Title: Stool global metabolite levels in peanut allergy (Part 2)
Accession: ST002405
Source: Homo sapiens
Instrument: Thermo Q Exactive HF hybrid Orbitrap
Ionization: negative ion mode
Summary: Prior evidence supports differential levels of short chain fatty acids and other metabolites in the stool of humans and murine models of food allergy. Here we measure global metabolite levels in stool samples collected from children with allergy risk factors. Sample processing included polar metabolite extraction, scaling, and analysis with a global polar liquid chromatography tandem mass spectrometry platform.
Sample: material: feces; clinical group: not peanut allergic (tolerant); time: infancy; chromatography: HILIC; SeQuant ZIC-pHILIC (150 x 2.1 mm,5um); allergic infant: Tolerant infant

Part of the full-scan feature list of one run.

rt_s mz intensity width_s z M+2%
1659 90.0266 1.1e5 15 - -
1659 236.7947 9.1e4 20 - -
1659 514.6832 8.2e4 20 - -
1659 115.9747 8.1e4 23 - -
1659 183.9646 7.1e4 28 - -
1659 496.7116 6.7e4 20 - -
1659 676.6414 5.2e4 5 - -
1659 200.9203 4.2e4 15 - -
1659 105.9350 4.1e4 20 - -
1660 198.8553 9.6e4 22 - -
1660 140.0053 8.8e4 7 - -
1660 299.8651 7.0e4 25 - -
1660 96.0020 6.2e4 7 - -
1660 600.7286 5.8e4 19 - -
1660 140.9387 4.3e4 10 - -
1662 89.0081 1.1e5 31 - -
1662 538.7278 1.0e5 19 - -
1662 139.9448 9.9e4 26 - -
1662 88.0393 7.7e4 20 - -
1662 172.9255 7.2e4 26 - -
1662 95.9677 7.2e4 25 - -
1662 174.9854 6.7e4 50 - -
1662 238.8762 6.4e4 24 - -
1662 117.9539 6.4e4 12 - -
1662 101.0233 6.2e4 31 - -
1662 138.9907 6.1e4 11 - -
1662 96.9881 5.8e4 16 - -
1662 360.7974 5.3e4 26 - -
1663 100.9636 2.7e5 32 - -
1663 117.9621 1.2e5 24 - -
1663 74.9667 1.2e5 13 - -
1663 96.9878 5.3e4 7 - -
1663 188.9803 5.3e4 5 - -
1663 103.0390 4.9e4 10 - -
1663 210.8813 4.6e4 23 - -
1663 402.8142 4.2e4 6 - -
1663 736.6422 3.9e4 19 - -
1664 97.9828 1.8e5 10 - -
1664 337.8208 7.3e4 24 - -
1664 117.0184 7.1e4 10 - -
1665 358.7992 1.7e5 27 - -
1665 322.8415 8.9e4 35 - -
1665 340.8134 6.9e4 23 - -
1665 95.9791 5.7e4 21 - -
1665 184.9080 5.5e4 8 - -
1665 145.9490 4.1e4 6 - -
1666 166.0537 8.4e4 108 - -
1666 238.8848 8.4e4 40 - -
1666 161.9441 8.2e4 17 - -
1666 128.0344 5.1e4 24 - -
1666 139.9456 4.7e4 10 - -
1666 96.9763 4.3e4 20 - -
1668 116.9811 2.8e5 8 - -
1668 160.9852 2.8e5 13 - -
1668 89.0384 1.1e5 7 - -
1668 198.9550 1.1e5 15 - -
1668 123.9799 8.3e4 15 - -
1668 72.9797 4.7e4 31 - -
1668 93.0177 4.7e4 11 - -
1669 160.9110 2.3e5 13 - -
1669 98.0237 4.8e4 34 - -
1669 161.0449 3.9e4 28 - -
1670 172.9165 2.5e5 53 - -
1670 115.0755 9.9e4 25 - -
1670 98.9658 5.1e4 17 - -
1670 140.9389 4.1e4 18 - -
1671 89.0386 1.1e5 6 - -
1671 117.9539 4.9e4 6 - -
1673 116.9814 2.1e5 9 - -
1673 184.9288 6.4e4 22 - -
1673 101.0598 6.0e4 26 - -
1674 111.0191 6.5e4 26 - -
1674 176.0712 6.1e4 30 - -
1675 116.9352 1.9e5 17 - -
1675 160.9127 1.8e5 16 - -
1675 93.0179 4.0e4 7 - -
1676 117.0184 5.6e4 15 - -
1678 88.0393 7.1e4 26 - -
1678 159.9649 4.1e4 13 - -
1679 156.9130 8.7e4 8 - -
1679 97.9828 8.5e4 9 - -
1680 101.0234 6.1e4 42 - -
1680 117.9622 5.6e4 8 - -
1680 117.9539 5.4e4 6 - -
1680 123.9799 5.0e4 9 - -
1681 89.0080 1.0e5 10 - -
1681 95.9792 5.9e4 26 - -
1681 128.0344 4.5e4 19 - -
1682 117.0184 6.1e4 10 - -
1682 161.0450 4.2e4 22 - -
1684 121.0286 1.2e5 34 - -
1685 91.0389 1.0e5 18 - -
1685 91.0051 4.0e4 16 - -
1686 134.9604 6.1e4 25 - -
1686 162.9393 5.1e4 32 - -
1689 93.0178 4.5e4 18 - -
1690 89.0385 9.9e4 29 - -
1690 115.0756 8.8e4 64 - -
1690 129.0550 4.4e4 39 - -
1690 128.0345 4.1e4 14 - -
1693 111.0191 4.0e4 19 - -
1694 166.0537 6.6e4 22 - -
1694 260.8795 4.7e4 44 - -
1695 117.0185 6.6e4 11 - -
1698 91.0388 8.7e4 16 - -
1701 101.0233 5.0e4 16 - -
1702 204.9128 1.6e5 37 - -
1702 121.0286 1.3e5 15 - -
1702 122.9668 8.6e4 15 - -
1706 134.9604 8.5e4 32 - -
1706 244.9054 5.2e4 41 - -
1706 93.0179 4.3e4 21 - -
1707 117.0185 7.2e4 59 - -
1710 91.0388 8.3e4 22 - -
1714 88.0394 9.2e4 82 - -
1714 138.9410 5.2e4 13 - -
1715 101.0598 6.6e4 53 - -
1717 89.0389 7.6e4 11 - -
1721 74.9927 2.6e5 54 - -
1721 93.0179 5.3e4 12 - -
1722 95.9791 6.1e4 94 - -
1723 89.0084 8.8e4 33 - -
1727 122.9668 1.5e5 34 - -
1727 89.0383 9.1e4 8 - -
1727 89.0079 8.4e4 7 - -
1729 129.0550 4.0e4 21 - -
1732 89.0085 8.0e4 7 - -
1732 180.9576 5.2e4 35 - -
1734 93.0179 4.1e4 9 - -
1736 89.0080 9.1e4 12 - -
1739 101.0598 5.8e4 41 - -
1740 89.0384 9.5e4 29 - -
1742 101.0234 5.6e4 41 - -
1746 93.0179 4.7e4 12 - -
1749 101.0234 4.6e4 13 - -
1751 116.9587 4.4e4 16 - -
1755 115.0755 7.2e4 13 - -
1755 129.0550 4.6e4 56 - -
1757 89.0082 9.3e4 24 - -
1760 93.0178 4.1e4 19 - -
1762 122.9668 1.6e5 36 - -
1763 101.0234 4.8e4 12 - -
1764 89.0386 9.5e4 12 - -
1768 89.0388 8.9e4 11 - -
1769 120.9716 4.0e4 17 - -
1771 134.9604 8.8e4 55 - -
1771 101.0234 5.4e4 13 - -
1771 116.9588 4.0e4 19 - -
1775 89.0384 9.0e4 8 - -
1776 74.9927 2.6e5 50 - -
1780 93.0179 4.4e4 13 - -
1781 117.0185 8.0e4 37 - -
1783 89.0385 8.8e4 12 - -
1784 89.0081 9.6e4 21 - -
1785 89.0078 5.9e4 9 - -
1787 111.0192 4.3e4 9 - -
1792 93.0179 4.2e4 12 - -
1793 89.0380 4.0e4 9 - -
